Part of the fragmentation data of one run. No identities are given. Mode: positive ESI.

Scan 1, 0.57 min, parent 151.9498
strong (>30%): 107.9602
medium (5-30%): 101.0254 106.0042 128.0195 129.0204
weak (<5%): 83.0152 84.9446 87.9941 100.0250 105.0038 110.0603 119.0359 134.0601 147.0314

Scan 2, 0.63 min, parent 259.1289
strong (>30%): 259.1265
medium (5-30%): 84.0450 84.0814 86.0970 200.1155 244.1054
weak (<5%): 80.9484 82.0656 86.0606 96.0812 98.0605 100.0761 100.1128 102.0555 110.0605 112.0763 114.0553 116.0708 124.0758 129.1022 130.0864 140.0704 151.0868 152.0707 169.0977 170.0814 171.0894 175.1194 184.0847 185.0929 199.1091 213.0877 223.1080 227.0524 241.0674 241.1191

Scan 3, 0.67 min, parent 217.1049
strong (>30%): 217.1046
weak (<5%): 76.0400 80.9484 83.0495 86.0970 114.0919 116.0711 185.0413

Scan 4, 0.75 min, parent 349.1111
strong (>30%): 349.1106
weak (<5%): 98.0608 173.0426 180.0654 187.0583 199.0589 203.0527 217.0682 217.1056 305.1131 305.1525 317.0836 331.0962 331.1686 332.1136

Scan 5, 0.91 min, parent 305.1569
strong (>30%): 305.1561
weak (<5%): 83.0497 84.0449 96.0447 98.0604 124.0758 126.0549 128.0706 136.0757 173.0421 188.0707 243.1118 261.1219 261.1578 273.1222 287.0722 287.1017 287.1295

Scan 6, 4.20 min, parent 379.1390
strong (>30%): 199.1117 227.1068 241.1228 269.1177 315.1234 333.1375 343.1173 361.1289 361.1786 379.1426
medium (5-30%): 109.0653 119.0861 145.1011 157.1009 171.1169 173.0963 183.1172 185.0965 201.0910 211.1124 215.1055 217.1228 225.1274 229.1226 245.1169 253.1230 255.1017 255.1380 271.1337 273.1130 287.1286 297.1122 297.1492 301.1084 315.1596 343.1565

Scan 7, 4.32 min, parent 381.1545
strong (>30%): 145.1010 157.1012 171.1169 173.0959 177.0912 185.0960 187.1116 187.1440 188.1475 199.1114 201.0908 201.1283 215.1072 227.1073 229.1219 231.1017 243.1024 243.1385 253.1236 257.1172 271.1334 275.1285 289.1442 299.1285 317.1028 317.1392 327.1230 335.1510 345.1345 363.1460 364.1389 381.1531
medium (5-30%): 203.1063 229.0864 239.1075 299.1641

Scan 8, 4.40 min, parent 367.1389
strong (>30%): 119.0856 145.1011 157.1014 159.0806 159.1173 171.1168 173.0960 173.1293 174.0660 187.1117 197.0962 199.1115 201.0908 211.1115 215.1068 217.1216 229.1218 233.1168 243.1013 243.1380 257.1172 259.1321 261.1129 275.1270 285.1124 285.1485 303.1233 303.1591 321.1343 331.1181 331.1556 349.1298 349.1676 367.1342
medium (5-30%): 161.0961 189.0907

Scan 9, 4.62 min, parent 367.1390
strong (>30%): 109.0651 119.0859 145.1012 157.1015 159.1167 171.1169 173.0960 173.1287 174.1321 187.1120 189.0911 199.1118 201.0911 201.1269 203.1066 208.1164 213.1278 215.1075 229.1222 243.1012 243.1379 257.1174 257.1544 259.1338 261.1119 275.1286 285.1130 285.1490 303.1235 303.1595 313.1442 321.1348 331.1174 331.1552 349.1298 349.1676

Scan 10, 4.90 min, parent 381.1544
strong (>30%): 89.0602 119.0857 123.0804 145.1011 157.1009 159.0806 161.0962 171.1172 173.0960 183.1161 187.1114 199.1119 211.1121 215.1078 225.1272 229.1219 243.1009 243.1379 253.1217 255.1373 257.1164 271.1328 285.1123 289.1439 299.1282 299.1636 303.1227 317.1386 327.1214 327.1594 335.1493 345.1332 345.1704 363.1446 364.1404 381.1490

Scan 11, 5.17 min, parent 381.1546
strong (>30%): 109.0650 119.0859 135.0807 145.1016 157.1008 159.1166 161.0965 171.1171 173.0963 187.1119 211.1119 213.1280 215.1063 225.1276 229.1223 243.1376 255.1375 257.1177 271.1328 273.1481 275.1278 289.1429 299.1279 299.1642 317.1385 327.1591 335.1496 345.1333 345.1702 363.1415 363.1883 381.1495
medium (5-30%): 133.1009 203.1058 257.1531 317.1752

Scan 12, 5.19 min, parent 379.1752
strong (>30%): 89.0603 109.0651 120.0809 157.1015 173.0965 213.1271 227.1067 241.1223 255.1013 255.1380 269.1208 269.1530 287.1281 297.1487 315.1226 315.1597 333.1330 333.1698 343.1547 361.1240 361.1672 379.1766
medium (5-30%): 107.0860 119.0858 171.1170 183.1165 185.0960 185.1322 187.1119 201.0912 215.1071 231.1008 243.1375 297.1126 325.1435 343.1168

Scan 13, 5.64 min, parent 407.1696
strong (>30%): 343.1540 371.1459 389.1572 407.1683
medium (5-30%): 93.0704 95.0498 107.0857 109.0652 119.0858 123.0807 133.1012 135.0806 145.1009 157.1010 159.0806 159.1170 161.0956 171.1170 173.0961 185.1327 189.0914 199.1122 213.1276 241.1223 255.1385 269.1537 283.1331 297.1492 301.1436 315.1590 325.1438 325.1807 329.1384 361.1624 371.1866 389.1990

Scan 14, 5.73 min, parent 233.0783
strong (>30%): 233.0780
medium (5-30%): 105.0703 119.0855 121.0650 131.0858 145.1012 159.0804 159.1167 173.0962 173.1323 187.0750 187.1116 215.1053
weak (<5%): 86.0969 91.0545 95.0859 99.0443 107.0856 111.0441 115.0753 117.0699 133.0646 133.1012 143.0855 147.1163 149.0595 151.0749 163.0751 169.1008 175.1118 187.1480 189.1046 191.1061 205.1225 215.0689 215.1415

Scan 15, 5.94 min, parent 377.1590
strong (>30%): 313.1435 359.1484 377.1576
medium (5-30%): 93.0706 99.0444 105.0701 107.0860 119.0856 131.0855 145.1013 157.1011 159.0804 159.1167 169.1013 171.1172 173.0964 197.1326 209.1327 211.1120 225.1276 239.1423 243.1374 253.1220 267.1379 269.1546 271.1333 285.1488 295.1320 299.1292 303.1578 313.1806 315.1586 331.1544 341.1433 341.1730 359.1867

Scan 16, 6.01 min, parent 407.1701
strong (>30%): 89.0602 99.0445 133.0861 283.1327 343.1539 389.1538 389.2059 407.1682
medium (5-30%): 93.0705 95.0496 95.0860 107.0860 119.0857 121.0651 133.1013 135.0804 159.1173 161.0965 171.1165 173.0966 183.1171 209.1334 237.1277 241.1231 255.1382 269.1537 283.1689 297.1489 301.1441 315.1594 325.1484 325.1754 343.1904 361.1648 371.1458 371.1860

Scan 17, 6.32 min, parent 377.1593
strong (>30%): 313.1439 331.1545 359.1466 377.1581
medium (5-30%): 83.0500 93.0703 95.0860 107.0856 119.0857 121.0653 121.1016 135.0805 145.1013 157.1012 161.0958 164.1064 169.1009 171.1163 183.1172 197.1318 205.1355 211.1122 225.1278 236.1281 253.1232 267.1385 285.1484 295.1328 295.1695 299.1283 299.1646 313.1804 317.1393 341.1383 341.1754 359.1851

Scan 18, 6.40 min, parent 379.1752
strong (>30%): 107.0859 157.1011 210.1097 269.1538 297.1488 301.1439 315.1598 333.1700 343.1537 361.1646 379.1738
medium (5-30%): 93.0704 95.0498 119.0858 121.1016 133.1014 135.0807 159.1172 171.1167 173.0962 173.1330 175.1117 183.1173 187.1115 191.1152 199.1125 213.1275 217.1235 227.1437 245.1548 255.1376 283.1339 287.1650 319.1556 343.1917 362.1656

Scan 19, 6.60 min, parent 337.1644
strong (>30%): 95.0859 107.0859 119.0856 133.1014 145.1013 157.1012 161.0961 171.1169 175.1116 213.1273 231.1378 245.1535 255.1380 259.1330 273.1485 291.1588 301.1432 319.1539 319.1904 337.1634
medium (5-30%): 81.0705 93.0703 105.0705 109.1014 121.1015 123.0807 131.0856 135.0801 149.0963 159.1166 173.0959 185.1319 203.1064 217.1217 227.1432 301.1794

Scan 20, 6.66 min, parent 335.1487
strong (>30%): 107.0858 157.1012 171.1167 243.1378 271.1335 271.1696 289.1437 299.1640 317.1380 317.1751 335.1477
medium (5-30%): 93.0704 95.0860 105.0704 109.0650 109.1015 119.0855 131.0857 133.1012 145.1013 149.0961 159.1167 173.0962 173.1324 175.1116 183.1165 185.1324 187.1115 201.1274 215.1434 225.1273 229.1224 229.1596 257.1531 289.1797 299.2001

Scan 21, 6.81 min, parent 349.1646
strong (>30%): 107.0859 119.0857 243.1380 257.1538 285.1488 303.1588 331.1534 331.1909 349.1632
medium (5-30%): 81.0705 93.0703 95.0495 95.0859 105.0702 121.1015 123.0805 133.1012 135.0807 145.1013 157.1007 159.1162 171.1168 173.0959 177.0906 183.1163 187.1121 197.1330 201.1276 225.1276 229.1217 239.1434 267.1387 271.1344 285.1846 313.1495 313.1796

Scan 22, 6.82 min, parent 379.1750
strong (>30%): 81.0705 95.0862 109.0652 133.1015 145.1012 173.0957 269.1543 297.1487 315.1595 333.1693 343.1538 361.1616 362.1650 379.1714
medium (5-30%): 83.0498 95.0495 107.0858 109.1015 119.0857 121.1015 131.0860 157.1011 159.1171 161.0964 171.1173 185.1329 187.1116 227.1438 241.1227 255.1370 273.1491 301.1438 319.1547 325.1431 343.1915 344.1569

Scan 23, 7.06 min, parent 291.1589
strong (>30%): 119.0858 138.1277 139.1310 145.1013 157.1013 171.1167 185.1322 215.1266 227.1426 245.1535 273.1479 291.1578
medium (5-30%): 91.0547 93.0703 95.0860 99.0443 105.0705 107.0859 121.1013 131.0853 133.1014 135.0804 143.0855 159.1167 161.0955 173.0959 173.1324 185.0965 199.1480 203.1067 213.1270 217.1225 231.1012 231.1374 245.1161 255.1371

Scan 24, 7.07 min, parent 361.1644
strong (>30%): 343.1540 361.1630
medium (5-30%): 81.0705 91.0548 93.0703 95.0858 105.0702 107.0861 109.0652 119.0858 131.0493 133.1009 135.0805 145.1015 157.1014 161.0964 163.0747 169.1017 171.1166 183.1175 189.1388 213.1276 223.1480 255.1366 259.0757 269.1541 283.1332 287.0703 297.1488 297.1848 301.1442 315.1595 325.1433 325.1801 343.0599 343.1912

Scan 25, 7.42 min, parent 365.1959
strong (>30%): 81.0705 85.0652 86.0970 91.0547 93.0705 95.0860 105.0704 107.0859 109.0649 109.1014 119.0858 121.1012 133.1014 135.0806 143.0855 145.1012 147.1168 157.1010 159.1167 171.1166 173.0955 173.1325 185.1325 187.1117 199.1118 201.1281 241.1591 269.1534 283.1689 287.1643 301.1800 311.1635 319.1903 329.1742 347.1856 365.1948

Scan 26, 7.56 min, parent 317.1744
strong (>30%): 229.1360 281.1902 294.1015 317.1712
medium (5-30%): 81.0705 93.0704 95.0861 105.0703 107.0860 109.1014 119.0859 121.1014 133.1013 143.0854 145.1012 147.1170 157.1010 159.1171 169.1007 171.1170 173.1323 183.1163 197.1326 211.1121 211.1481 215.1426 257.1271 257.1544 271.1415 271.1703 276.0900 281.1538 289.1543 299.1345 299.1652 299.2008

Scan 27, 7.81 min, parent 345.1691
strong (>30%): 345.1678
medium (5-30%): 81.0705 83.0499 91.0549 93.0704 95.0862 105.0703 107.0861 111.0444 119.0859 121.1016 123.0808 131.0859 133.1014 143.0859 145.1017 155.0707 159.1176 169.1014 171.0811 171.1175 173.0963 183.1172 185.1328 189.0918 197.1333 225.1270 239.1433 253.1228 260.0638 271.1703 281.1541 285.1495 299.1650 327.1594 327.1958

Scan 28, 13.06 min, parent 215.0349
strong (>30%): 164.9910
medium (5-30%): 150.9754 191.0238 192.0285
weak (<5%): 146.9800

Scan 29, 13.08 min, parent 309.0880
strong (>30%): 178.8662 179.8660 258.8771 259.8776 262.8823 268.0616 285.8563 303.8662
medium (5-30%): 84.9446 85.9456 90.9480 123.9646 128.9339 129.9352 146.9445 147.9454 172.8876 174.9393 175.9410 196.8694 197.8772 200.8825 220.8842 227.0354 228.0186 229.0152 240.8579 241.8665 244.8720 244.9118 257.8786 262.9228 275.8925 284.8561 302.8663 309.0887

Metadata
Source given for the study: environmental samples
Mass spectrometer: Q Exactive
Preparation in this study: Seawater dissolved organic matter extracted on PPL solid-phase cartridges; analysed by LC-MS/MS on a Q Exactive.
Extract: PPL solid phase extraction
Setting: coastal survey (MBHUI)
Material: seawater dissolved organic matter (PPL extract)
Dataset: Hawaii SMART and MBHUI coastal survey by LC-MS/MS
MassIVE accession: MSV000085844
